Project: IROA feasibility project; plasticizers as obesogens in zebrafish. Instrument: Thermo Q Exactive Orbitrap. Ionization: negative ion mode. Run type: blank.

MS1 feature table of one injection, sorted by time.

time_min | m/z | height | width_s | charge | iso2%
10.20 | 93.008 | 1.9e4 | 53 | - | -
10.20 | 446.907 | 1.5e4 | 193 | - | -
10.21 | 533.130 | 1.3e4 | 2 | 1 | -
10.22 | 198.894 | 7.4e3 | 3 | - | -
10.22 | 187.097 | 6.7e3 | 3 | - | -
10.22 | 113.036 | 6.7e3 | 7 | - | -
10.23 | 219.893 | 9.7e3 | 10 | - | -
10.23 | 172.868 | 5.6e3 | 6 | - | -
10.23 | 112.989 | 1.8e4 | 2 | - | -
10.24 | 239.093 | 8.2e3 | 6 | - | -
10.25 | 347.244 | 2.3e4 | 2 | 1 | -
10.25 | 181.087 | 7.6e3 | 5 | - | -
10.27 | 90.999 | 1.2e4 | 5 | - | -
10.28 | 197.029 | 4.5e4 | 9 | - | -
10.28 | 155.071 | 9.8e3 | 4 | - | -
10.28 | 213.113 | 8.4e3 | 3 | - | -
10.29 | 92.007 | 4.1e4 | 12 | - | -
10.30 | 130.966 | 6.5e3 | 5 | - | -
10.30 | 264.012 | 2.6e4 | 8 | 1 | -
10.30 | 281.003 | 1.4e4 | 6 | - | -
10.30 | 180.030 | 1.1e4 | 7 | - | -
10.30 | 188.933 | 6.6e3 | 3 | - | -
10.31 | 332.000 | 9.4e3 | 5 | - | -
10.31 | 198.029 | 7.5e3 | 4 | - | -
10.31 | 181.001 | 5.4e3 | 2 | - | -
10.33 | 92.928 | 9.9e3 | 31 | - | -
10.34 | 112.999 | 2.7e4 | 9 | - | -
10.35 | 92.007 | 4.0e4 | 3 | - | -
10.36 | 225.113 | 8.0e3 | 2 | - | -
10.36 | 136.051 | 6.0e3 | 4 | - | -
10.37 | 112.989 | 1.9e4 | 10 | - | -
10.38 | 111.020 | 5.9e3 | 2 | - | -
10.39 | 449.278 | 2.2e4 | 2 | 1 | -
10.40 | 92.007 | 3.6e4 | 4 | - | -
10.40 | 78.958 | 8.2e3 | 7 | - | -
10.40 | 439.247 | 6.6e3 | 2 | - | -
10.43 | 211.098 | 1.4e4 | 3 | - | -
10.44 | 82.971 | 1.3e4 | 38 | - | -
10.45 | 119.010 | 7.4e3 | 6 | - | -
10.45 | 237.111 | 6.8e3 | 2 | - | -
10.46 | 159.980 | 5.9e3 | 3 | - | -
10.46 | 119.036 | 5.8e3 | 3 | - | -
10.47 | 556.881 | 5.4e3 | 2 | - | -
10.47 | 130.041 | 5.4e3 | 2 | - | -
10.48 | 439.247 | 2.1e4 | 2 | 1 | 39
10.48 | 514.895 | 1.4e4 | 165 | - | -
10.49 | 287.149 | 5.8e3 | 1 | - | -
10.50 | 110.036 | 5.4e3 | 2 | - | -
10.50 | 171.103 | 1.3e4 | 3 | - | -
10.50 | 126.881 | 5.7e3 | 4 | - | -
10.51 | 91.027 | 7.9e3 | 206 | - | -
10.51 | 144.943 | 5.3e3 | 1 | - | -
10.52 | 90.999 | 1.2e4 | 9 | - | -
10.53 | 92.928 | 9.3e3 | 37 | - | -
10.53 | 146.923 | 6.0e3 | 5 | - | -
10.54 | 130.966 | 7.1e3 | 2 | - | -
10.54 | 588.895 | 6.6e3 | 1 | - | -
10.55 | 329.233 | 1.3e4 | 3 | - | -
10.56 | 182.090 | 9.6e3 | 4 | - | -
10.56 | 153.006 | 8.0e3 | 7 | - | -
10.56 | 173.118 | 1.3e4 | 2 | - | -
10.57 | 236.018 | 8.9e3 | 5 | - | -
10.57 | 90.999 | 1.2e4 | 2 | - | -
10.58 | 310.164 | 6.5e3 | 2 | - | -
10.59 | 112.999 | 2.4e4 | 13 | - | -
10.60 | 439.247 | 1.9e4 | 3 | 1 | 36
10.61 | 92.007 | 4.2e4 | 26 | - | -
10.61 | 210.040 | 2.6e4 | 4 | - | -
10.61 | 320.887 | 5.9e3 | 3 | - | -
10.63 | 98.024 | 6.6e3 | 6 | - | -
10.64 | 125.097 | 6.0e3 | 3 | - | -
10.65 | 169.087 | 2.2e4 | 3 | - | -
10.65 | 192.928 | 5.4e3 | 2 | - | -
10.65 | 267.087 | 8.4e3 | 3 | - | -
10.65 | 113.036 | 5.7e3 | 6 | - | -
10.66 | 130.984 | 5.9e3 | 6 | - | -
10.66 | 164.836 | 5.9e3 | 2 | - | -
10.68 | 90.998 | 1.2e4 | 3 | - | -
10.70 | 141.092 | 7.0e3 | 3 | - | -
10.71 | 112.999 | 2.9e4 | 2 | - | -
10.71 | 576.863 | 5.6e3 | 5 | - | -
10.72 | 84.990 | 1.1e4 | 101 | - | -
10.72 | 219.893 | 7.7e3 | 7 | - | -
10.72 | 329.233 | 5.4e3 | 3 | - | -
10.72 | 243.946 | 7.3e3 | 6 | - | -
10.74 | 227.129 | 9.9e3 | 2 | - | -
10.74 | 107.036 | 6.4e3 | 2 | - | -
10.75 | 144.992 | 6.9e3 | 10 | - | -
10.75 | 442.893 | 8.0e3 | 6 | - | -
10.77 | 344.979 | 5.5e3 | 2 | - | -
10.78 | 225.150 | 2.1e4 | 3 | - | -
10.78 | 110.036 | 6.0e3 | 3 | - | -
10.78 | 92.025 | 2.4e4 | 37 | - | -
10.79 | 223.098 | 7.2e3 | 2 | - | -
10.79 | 130.966 | 5.7e3 | 3 | - | -
10.80 | 137.024 | 7.1e3 | 3 | - | -
10.80 | 78.958 | 8.7e3 | 8 | - | -
10.83 | 94.925 | 8.0e3 | 3 | - | -
10.85 | 169.087 | 9.2e3 | 3 | - | -
10.86 | 112.999 | 2.5e4 | 11 | - | -
10.86 | 489.105 | 1.1e4 | 3 | 1 | -
10.86 | 94.980 | 1.0e4 | 41 | - | -
10.86 | 90.999 | 1.2e4 | 10 | - | -
10.86 | 572.851 | 5.7e3 | 2 | - | -
10.87 | 326.903 | 6.5e3 | 5 | - | -
10.87 | 420.907 | 5.3e3 | 3 | - | -
10.87 | 113.036 | 5.7e3 | 4 | - | -
10.88 | 92.025 | 2.3e4 | 2 | - | -
10.88 | 119.036 | 7.4e3 | 3 | - | -
10.88 | 510.880 | 5.5e3 | 3 | - | -
10.89 | 508.876 | 6.8e3 | 1 | - | -
10.90 | 431.229 | 6.0e3 | 2 | - | -
10.90 | 489.106 | 1.1e4 | 3 | 1 | -
10.91 | 98.024 | 6.5e3 | 8 | - | -
10.91 | 197.029 | 5.7e3 | 4 | - | -
10.92 | 187.134 | 6.3e3 | 3 | - | -
10.92 | 126.881 | 5.4e3 | 3 | - | -
10.93 | 90.998 | 1.1e4 | 2 | - | -
10.93 | 176.843 | 5.7e3 | 1 | - | -
10.94 | 309.170 | 9.7e3 | 2 | - | -
10.95 | 172.868 | 5.9e3 | 3 | - | -
10.95 | 92.025 | 2.6e4 | 6 | - | -
10.96 | 112.999 | 2.7e4 | 3 | - | -
10.96 | 121.944 | 9.8e3 | 27 | - | -
10.96 | 465.207 | 1.1e4 | 2 | - | -
10.96 | 98.024 | 5.3e3 | 3 | - | -
10.97 | 112.989 | 2.0e4 | 2 | - | -
10.97 | 365.210 | 1.2e4 | 2 | - | -
10.97 | 459.193 | 7.0e3 | 2 | - | -
10.97 | 308.917 | 5.4e3 | 4 | - | -
10.97 | 89.024 | 1.6e4 | 29 | - | -
11.00 | 90.998 | 1.2e4 | 6 | - | -
11.00 | 207.102 | 8.5e3 | 2 | - | -
11.01 | 229.144 | 3.6e4 | 2 | 1 | -
11.01 | 251.126 | 6.4e3 | 1 | - | -
11.02 | 624.869 | 5.4e3 | 2 | - | -
11.03 | 431.229 | 5.7e3 | 1 | - | -
11.05 | 92.025 | 2.2e4 | 1 | - | -
11.05 | 112.989 | 1.7e4 | 2 | - | -
11.06 | 119.036 | 5.9e3 | 4 | - | -
11.06 | 198.894 | 6.5e3 | 2 | - | -
11.06 | 88.988 | 1.1e4 | 19 | - | -
11.06 | 78.958 | 7.8e3 | 11 | - | -
11.07 | 439.247 | 1.6e4 | 4 | - | -
11.07 | 441.244 | 6.3e3 | 3 | - | -
11.07 | 92.025 | 2.4e4 | 2 | - | -
11.08 | 365.210 | 1.2e4 | 2 | - | -
11.08 | 387.192 | 5.7e3 | 1 | - | -
11.08 | 465.207 | 1.4e4 | 2 | - | -
11.08 | 152.035 | 6.9e3 | 5 | - | -
11.08 | 126.881 | 5.5e3 | 2 | - | -
11.09 | 403.270 | 1.2e4 | 3 | 1 | -
11.09 | 90.998 | 9.5e3 | 2 | - | -
11.11 | 251.129 | 5.3e3 | 2 | - | -
11.12 | 215.165 | 1.3e4 | 2 | - | -
11.12 | 582.882 | 8.5e3 | 3 | - | -
11.12 | 247.058 | 5.9e3 | 2 | - | -
11.12 | 179.071 | 1.8e4 | 3 | - | -
11.12 | 114.990 | 1.7e4 | 375 | - | -
11.13 | 180.079 | 1.2e4 | 3 | - | -
11.14 | 264.049 | 5.9e3 | 1 | - | -
11.14 | 130.966 | 5.6e3 | 2 | - | -
11.16 | 275.037 | 7.5e3 | 3 | - | -
11.16 | 240.059 | 3.7e4 | 3 | - | -
11.16 | 223.028 | 2.4e4 | 3 | - | -
11.16 | 241.055 | 2.1e4 | 3 | - | -
11.16 | 112.989 | 2.0e4 | 2 | - | -
11.16 | 78.958 | 8.4e3 | 17 | - | -
11.17 | 285.065 | 1.6e4 | 2 | - | -
11.17 | 119.025 | 6.6e3 | 5 | - | -
11.17 | 116.035 | 5.3e3 | 2 | - | -
11.18 | 92.025 | 2.9e4 | 7 | - | -
11.18 | 90.999 | 1.3e4 | 8 | - | -
11.18 | 113.036 | 7.3e3 | 2 | - | -
11.18 | 588.896 | 7.2e3 | 4 | - | -
11.18 | 556.882 | 6.4e3 | 1 | - | -
11.19 | 93.008 | 1.9e4 | 61 | - | -
11.19 | 281.002 | 1.8e4 | 6 | - | -
11.19 | 197.021 | 1.7e4 | 7 | - | -
11.19 | 120.057 | 1.2e4 | 81 | - | -
11.19 | 197.991 | 7.0e3 | 4 | - | -
11.19 | 146.923 | 6.3e3 | 8 | - | -
11.19 | 178.842 | 5.7e3 | 3 | - | -
11.20 | 164.836 | 5.5e3 | 1 | - | -
11.21 | 125.097 | 2.5e4 | 3 | - | -
11.21 | 297.992 | 8.3e3 | 4 | - | -
11.21 | 92.007 | 4.4e4 | 29 | - | -
11.21 | 237.074 | 3.0e4 | 3 | 1 | -
11.21 | 305.061 | 5.9e3 | 1 | - | -
11.22 | 500.278 | 7.4e3 | 7 | - | -
11.23 | 211.135 | 1.2e4 | 2 | - | -
11.24 | 198.894 | 6.7e3 | 5 | - | -
11.27 | 92.928 | 9.7e3 | 15 | - | -
11.28 | 227.129 | 3.1e4 | 2 | 1 | -
11.28 | 112.989 | 2.0e4 | 4 | - | -
11.29 | 219.893 | 8.8e3 | 3 | - | -
11.30 | 97.040 | 5.4e3 | 7 | - | -
11.30 | 82.971 | 1.1e4 | 35 | - | -
11.30 | 90.999 | 1.1e4 | 7 | - | -
11.31 | 199.097 | 1.2e4 | 4 | - | -
